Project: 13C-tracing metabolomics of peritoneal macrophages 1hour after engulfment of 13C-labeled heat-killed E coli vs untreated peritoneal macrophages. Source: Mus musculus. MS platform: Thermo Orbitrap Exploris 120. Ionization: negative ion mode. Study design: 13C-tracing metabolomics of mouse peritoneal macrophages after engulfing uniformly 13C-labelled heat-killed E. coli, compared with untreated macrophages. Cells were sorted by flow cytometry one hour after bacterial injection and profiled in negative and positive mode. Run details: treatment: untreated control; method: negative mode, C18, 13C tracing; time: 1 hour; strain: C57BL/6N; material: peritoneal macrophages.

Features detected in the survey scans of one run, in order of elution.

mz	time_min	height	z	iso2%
309.153	3.29	1.5e5	-	-
579.358	3.29	9.4e4	-	-
845.610	3.29	7.5e4	-	-
112.955	3.29	2.3e5	-	-
160.937	3.29	1.6e5	-	-
185.155	3.29	1.2e5	-	-
299.114	3.29	7.9e4	-	-
285.135	3.29	7.9e4	-	-
161.046	3.29	7.4e4	-	-
311.181	3.29	7.1e4	-	-
118.016	3.30	2.2e5	-	-
468.282	3.30	8.4e4	-	-
285.098	3.30	8.0e4	-	-
702.597	3.30	6.6e5	-	-
654.462	3.30	4.2e5	-	-
846.622	3.30	1.7e5	-	-
687.579	3.30	1.6e5	-	-
135.042	3.30	1.3e5	-	-
761.561	3.30	9.4e4	-	-
439.210	3.30	8.8e4	-	-
134.866	3.30	7.8e4	-	-
812.544	3.30	7.5e4	-	-
431.356	3.30	7.3e4	-	-
355.285	3.30	7.1e4	-	-
182.010	3.30	7.0e4	-	-
315.181	3.31	1.0e5	-	-
95.952	3.31	8.9e4	-	-
137.987	3.31	7.5e4	-	-
79.957	3.31	1.7e5	-	-
752.554	3.31	8.0e4	-	-
420.152	3.32	8.7e4	-	-
389.275	3.32	8.1e4	-	-
343.213	3.32	7.5e4	-	-
411.179	3.32	7.3e4	-	-
459.327	3.32	3.0e5	1	-
495.304	3.32	2.2e5	-	-
177.913	3.32	7.0e4	-	-
705.571	3.33	4.5e5	-	-
138.020	3.33	9.6e4	-	-
239.060	3.33	7.9e4	-	-
341.270	3.33	7.5e4	-	-
261.098	3.33	7.2e4	-	-
128.960	3.33	7.0e4	-	-
366.222	3.33	2.0e5	-	-
307.195	3.33	1.6e5	-	-
415.322	3.33	9.8e4	-	-
539.381	3.33	9.3e4	-	-
677.449	3.33	8.8e4	-	-
112.999	3.33	8.1e4	-	-
405.304	3.33	7.0e4	-	-
180.034	3.34	6.1e5	-	-
295.264	3.34	5.4e5	1	-
248.973	3.34	1.1e5	-	-
365.253	3.34	9.1e4	-	-
379.153	3.34	8.0e4	-	-
460.355	3.34	7.0e4	-	-
183.066	3.34	8.8e4	-	-
119.933	3.34	7.1e4	-	-
98.025	3.35	8.0e4	-	-
395.293	3.35	8.9e4	-	-
747.518	3.36	5.5e5	-	-
389.293	3.36	3.6e5	-	-
761.581	3.36	3.3e5	-	-
764.523	3.36	1.4e5	-	-
681.552	3.36	1.3e5	-	-
313.239	3.36	1.1e5	-	-
451.325	3.36	1.0e5	-	-
743.523	3.36	9.4e4	-	-
146.035	3.36	9.2e4	-	-
75.284	3.36	9.1e4	-	-
241.574	3.36	8.6e4	-	-
612.383	3.36	8.6e4	-	-
275.114	3.36	8.3e4	-	-
345.155	3.36	7.5e4	-	-
373.187	3.36	9.5e4	-	-
641.572	3.36	8.9e4	-	-
329.161	3.36	8.7e4	-	-
192.083	3.36	8.2e4	-	-
397.164	3.36	8.2e4	-	-
204.968	3.36	7.8e4	-	-
213.113	3.36	7.5e4	-	-
99.009	3.36	7.2e4	-	-
698.513	3.36	7.2e4	-	-
842.592	3.36	7.1e4	-	-
365.249	3.36	1.2e5	-	-
779.572	3.36	8.3e4	-	-
185.155	3.36	7.9e4	-	-
369.268	3.37	1.1e5	-	-
371.138	3.37	8.6e4	-	-
333.156	3.37	7.4e4	-	-
681.480	3.38	1.9e5	-	-
112.999	3.38	1.2e5	-	-
393.169	3.38	9.6e4	-	-
315.181	3.38	7.0e4	-	-
341.270	3.39	8.2e4	-	-
311.181	3.39	8.1e4	-	-
836.543	3.39	7.9e4	-	-
761.561	3.39	7.9e4	-	-
100.934	3.39	7.2e4	-	-
822.578	3.39	7.0e4	-	-
129.056	3.39	6.5e5	-	-
290.775	3.39	1.5e5	-	-
134.897	3.39	1.2e5	-	-
369.301	3.39	9.3e4	-	-
505.375	3.39	7.9e4	-	-
116.035	3.39	7.3e4	-	-
445.336	3.39	7.0e4	-	-
187.134	3.40	7.3e4	-	-
343.177	3.40	7.1e4	-	-
79.957	3.41	1.8e5	-	-
369.268	3.41	1.1e5	-	-
328.184	3.41	8.8e4	-	-
283.137	3.41	8.5e4	-	-
155.035	3.41	8.4e4	-	-
614.562	3.41	7.1e4	-	-
501.398	3.41	7.1e4	-	-
423.384	3.41	2.1e5	-	-
780.569	3.41	7.8e4	-	-
261.098	3.41	7.3e4	-	-
252.091	3.41	7.0e4	-	-
306.201	3.41	1.6e5	-	-
134.897	3.41	1.2e5	-	-
111.045	3.41	1.1e5	-	-
706.572	3.41	1.0e5	-	-
444.245	3.41	1.0e5	-	-
65.015	3.41	8.6e4	-	-
669.298	3.41	8.0e4	-	-
804.613	3.41	7.2e4	-	-
288.778	3.42	4.7e5	-	-
495.304	3.42	2.1e5	1	-
344.175	3.42	1.9e5	-	-
558.401	3.42	1.2e5	-	-
812.544	3.42	1.0e5	-	-
682.591	3.42	8.1e4	-	-
677.449	3.42	7.7e4	-	-
215.129	3.42	7.5e4	-	-
379.153	3.42	7.5e4	-	-
80.280	3.42	7.4e4	-	-
339.122	3.42	7.3e4	-	-
835.532	3.42	7.2e4	-	-
185.046	3.42	7.0e4	-	-
459.327	3.42	3.5e5	1	-
307.096	3.42	1.3e5	-	-
821.567	3.42	9.2e4	-	-
217.854	3.42	7.8e4	-	-
459.361	3.42	7.7e4	-	-
389.288	3.42	7.7e4	-	-
847.626	3.43	8.9e4	-	-
295.264	3.43	2.2e5	-	-
325.167	3.43	8.5e4	-	-
119.947	3.43	7.4e4	-	-
305.216	3.44	8.6e4	-	-
199.134	3.44	7.0e4	-	-
83.025	3.44	6.2e5	-	-
79.957	3.44	1.7e5	-	-
134.897	3.44	1.1e5	-	-
198.840	3.44	9.3e4	-	-
160.943	3.44	7.2e4	-	-
136.991	3.44	7.0e4	-	-
143.991	3.44	7.0e4	-	-
703.599	3.45	1.5e5	-	-
271.228	3.45	8.9e4	-	-
603.448	3.45	7.3e4	-	-
165.041	3.45	7.2e4	-	-
732.438	3.45	7.0e4	-	-
468.290	3.45	1.1e5	-	-
82.946	3.45	9.1e4	-	-
327.164	3.45	8.4e4	-	-
761.560	3.45	8.3e4	-	-
321.111	3.45	7.6e4	-	-
649.519	3.46	8.6e4	-	-
752.555	3.46	8.2e4	-	-
325.142	3.46	7.9e4	-	-
579.358	3.46	7.8e4	-	-
395.293	3.46	7.3e4	-	-
379.244	3.46	7.3e4	-	-
570.331	3.46	2.0e5	-	-
271.192	3.46	8.7e4	-	-
182.010	3.46	7.5e4	-	-
79.957	3.46	1.8e5	-	-
97.328	3.46	1.3e5	-	-
756.529	3.46	8.5e4	-	-
359.171	3.46	8.0e4	-	-
295.096	3.47	1.1e5	-	-
641.573	3.47	9.0e4	-	-
235.112	3.47	8.3e4	-	-
315.181	3.47	7.5e4	-	-
595.371	3.47	7.3e4	-	-
369.301	3.48	1.7e5	-	-
239.060	3.48	1.1e5	-	-
306.197	3.48	1.1e5	-	-
83.050	3.48	1.0e5	-	-
820.563	3.48	8.5e4	-	-
475.382	3.48	8.1e4	-	-
329.161	3.48	7.1e4	-	-
138.020	3.48	8.7e4	-	-
145.087	3.49	7.1e4	-	-
160.937	3.49	1.3e5	-	-
369.267	3.50	1.2e5	-	-
287.150	3.50	7.8e4	-	-
79.957	3.50	1.5e5	-	-
183.012	3.50	9.2e4	-	-
821.566	3.50	7.8e4	-	-
112.015	3.50	7.3e4	-	-
371.138	3.50	7.8e4	-	-
729.564	3.50	7.7e4	-	-
365.249	3.51	1.1e5	-	-
649.518	3.51	9.9e4	-	-
377.299	3.51	7.6e4	-	-
189.040	3.51	8.5e4	-	-
392.284	3.51	8.2e4	-	-
222.121	3.51	7.0e4	-	-
571.498	3.52	1.2e5	-	-
97.328	3.52	1.1e5	-	-
192.083	3.52	9.7e4	-	-
369.267	3.52	9.4e4	-	-
677.449	3.52	9.2e4	-	-
275.114	3.52	8.8e4	-	-
512.290	3.52	8.7e4	-	-
868.607	3.52	8.7e4	-	-
162.914	3.52	7.8e4	-	-
355.153	3.52	7.5e4	-	-
297.148	3.52	7.2e4	-	-
393.169	3.52	1.0e5	-	-
509.386	3.52	9.0e4	-	-
160.937	3.53	1.7e5	-	-
509.337	3.53	1.1e5	-	-
211.098	3.54	9.5e4	-	-
389.284	3.54	8.0e4	-	-
411.348	3.54	7.2e4	-	-
574.478	3.54	4.0e5	-	-
325.143	3.54	8.8e4	-	-
255.124	3.54	8.1e4	-	-
111.045	3.54	7.0e4	-	-
680.549	3.55	4.8e5	-	-
596.526	3.55	4.4e5	-	-
599.501	3.55	3.4e5	1	-
523.377	3.55	1.3e5	-	-
365.249	3.55	1.0e5	-	-
739.535	3.55	9.7e4	-	-
345.155	3.55	9.4e4	-	-
83.050	3.55	9.1e4	-	-
332.174	3.55	7.5e4	-	-
173.118	3.55	7.8e4	-	-
160.937	3.56	1.7e5	-	-
505.375	3.56	7.8e4	-	-
603.449	3.56	7.7e4	-	-
573.485	3.56	5.1e5	-	-
306.197	3.56	9.6e4	-	-
582.511	3.56	7.9e4	-	-
535.403	3.57	3.7e5	1	-
389.292	3.57	2.6e5	-	-
575.482	3.57	1.4e5	-	-
367.215	3.57	1.3e5	-	-
97.328	3.57	1.0e5	-	-
147.019	3.57	9.4e4	-	-
240.081	3.57	9.3e4	-	-
198.840	3.57	8.9e4	-	-
112.015	3.57	7.9e4	-	-
579.357	3.57	7.1e4	-	-
118.918	3.57	4.9e5	-	-
597.530	3.57	2.1e5	-	-
92.928	3.57	1.1e5	-	-
595.371	3.57	9.5e4	-	-
145.087	3.57	7.7e4	-	-
95.952	3.57	7.1e4	-	-
146.035	3.57	7.0e4	-	-
467.287	3.58	4.2e5	1	-
213.186	3.58	1.0e5	-	-
455.205	3.58	9.9e4	-	-
251.069	3.58	8.1e4	-	-
171.030	3.58	8.1e4	-	-
654.441	3.58	2.9e5	-	-
366.222	3.58	2.0e5	-	-
171.048	3.58	9.3e4	-	-
793.558	3.59	9.6e4	-	-
367.153	3.59	1.1e5	-	-
98.025	3.59	9.4e4	-	-
323.127	3.59	8.8e4	-	-
202.970	3.59	1.8e5	-	-
817.623	3.59	1.5e5	-	-
161.914	3.60	6.8e5	-	-
589.469	3.60	5.8e5	-	-
153.869	3.60	3.1e5	-	-
138.890	3.60	1.5e5	-	-
420.153	3.60	1.5e5	-	-
286.274	3.60	1.5e5	-	-
351.122	3.60	1.4e5	-	-
279.101	3.60	1.2e5	-	-
393.169	3.60	1.2e5	-	-
323.090	3.60	1.1e5	-	-
155.035	3.60	1.1e5	-	-
335.127	3.60	1.1e5	-	-
197.082	3.60	1.0e5	-	-
339.122	3.60	8.4e4	-	-
132.900	3.60	7.0e5	-	-
429.214	3.60	1.7e5	-	-
820.777	3.60	1.7e5	-	-
444.245	3.60	1.6e5	-	-
100.934	3.60	1.5e5	-	-
399.252	3.60	1.4e5	-	-
409.164	3.60	1.3e5	-	-
302.073	3.60	1.2e5	-	-
343.286	3.60	1.1e5	-	-
229.067	3.60	9.5e4	-	-
68.285	3.60	9.0e4	-	-
237.054	3.60	7.9e4	-	-
70.816	3.61	4.9e5	-	-
383.190	3.61	4.4e5	-	-
68.174	3.61	3.4e5	-	-
589.518	3.61	2.8e5	1	-
342.173	3.61	2.2e5	-	-
731.436	3.61	1.4e5	-	-
177.913	3.61	1.4e5	-	-
538.377	3.61	1.2e5	-	-
451.292	3.61	1.2e5	-	-
349.091	3.61	9.1e4	-	-
271.155	3.61	8.8e4	-	-
373.187	3.61	8.5e4	-	-
99.926	3.61	5.5e5	-	-
137.892	3.61	5.4e5	-	-
329.270	3.61	5.2e5	1	-
284.257	3.61	2.3e5	-	-
365.137	3.61	1.7e5	-	-
351.252	3.61	1.2e5	-	-
835.634	3.61	1.2e5	-	-
343.220	3.61	1.1e5	-	-
395.184	3.61	1.1e5	-	-
70.816	3.61	1.0e5	-	-
325.143	3.61	8.9e4	-	-
113.024	3.61	8.3e4	-	-
279.048	3.61	8.2e4	-	-
647.306	3.61	8.2e4	-	-
590.472	3.62	2.3e5	-	-
401.141	3.62	2.1e5	-	-
276.054	3.62	2.1e5	-	-
925.844	3.62	2.1e5	1	-
691.537	3.62	2.1e5	1	-
79.957	3.62	1.6e5	-	-
309.111	3.62	1.5e5	-	-
525.201	3.62	1.2e5	-	-
411.179	3.62	1.1e5	-	-
247.119	3.62	9.9e4	-	-
369.132	3.62	9.3e4	-	-
601.355	3.62	9.1e4	-	-
768.552	3.62	9.1e4	-	-
71.067	3.62	8.7e4	-	-
112.015	3.62	8.4e4	-	-
345.168	3.62	8.3e4	-	-
539.505	3.62	8.0e4	-	-
419.152	3.62	7.9e5	-	-
155.866	3.62	2.4e5	-	-
397.163	3.62	1.7e5	-	-
293.080	3.62	1.5e5	-	-
347.094	3.62	1.4e5	-	-
185.075	3.62	1.3e5	-	-
347.171	3.62	1.0e5	-	-
399.179	3.62	1.0e5	-	-
433.166	3.62	9.9e4	-	-
381.241	3.62	9.9e4	-	-
251.069	3.62	8.2e4	-	-
307.095	3.63	1.5e5	-	-
273.075	3.63	1.2e5	-	-
337.143	3.63	9.5e4	-	-
227.056	3.63	7.9e4	-	-
216.854	3.63	8.0e5	-	-
156.945	3.63	5.7e5	-	-
162.914	3.63	1.1e5	-	-
421.148	3.64	3.4e5	-	-
295.096	3.64	9.0e4	-	-
309.280	3.64	2.1e5	-	-
217.854	3.64	2.0e5	-	-
138.020	3.64	9.1e4	-	-
129.019	3.64	7.8e5	-	-
669.299	3.64	2.6e5	-	-
389.325	3.64	1.9e5	-	-
514.359	3.64	1.5e5	-	-
152.002	3.64	1.1e5	-	-
136.899	3.64	1.0e5	-	-
515.282	3.64	9.3e4	-	-
732.439	3.64	7.9e4	-	-
443.242	3.65	7.6e5	-	-
569.329	3.65	5.1e5	-	-
759.509	3.65	2.9e5	-	-
755.527	3.65	1.9e5	1	-
313.239	3.65	1.2e5	-	-
75.284	3.65	1.1e5	-	-
126.905	3.65	1.1e5	-	-
315.254	3.65	9.1e4	-	-
574.497	3.65	8.8e4	-	-
118.933	3.65	8.1e5	-	-
214.859	3.65	1.1e5	-	-
379.153	3.65	9.2e4	-	-
201.957	3.66	3.5e5	-	-
670.300	3.66	1.3e5	-	-
351.122	3.66	1.2e5	-	-
239.060	3.66	8.2e4	-	-
131.035	3.66	8.1e5	-	-
445.239	3.66	3.3e5	-	-
444.245	3.66	1.8e5	-	-
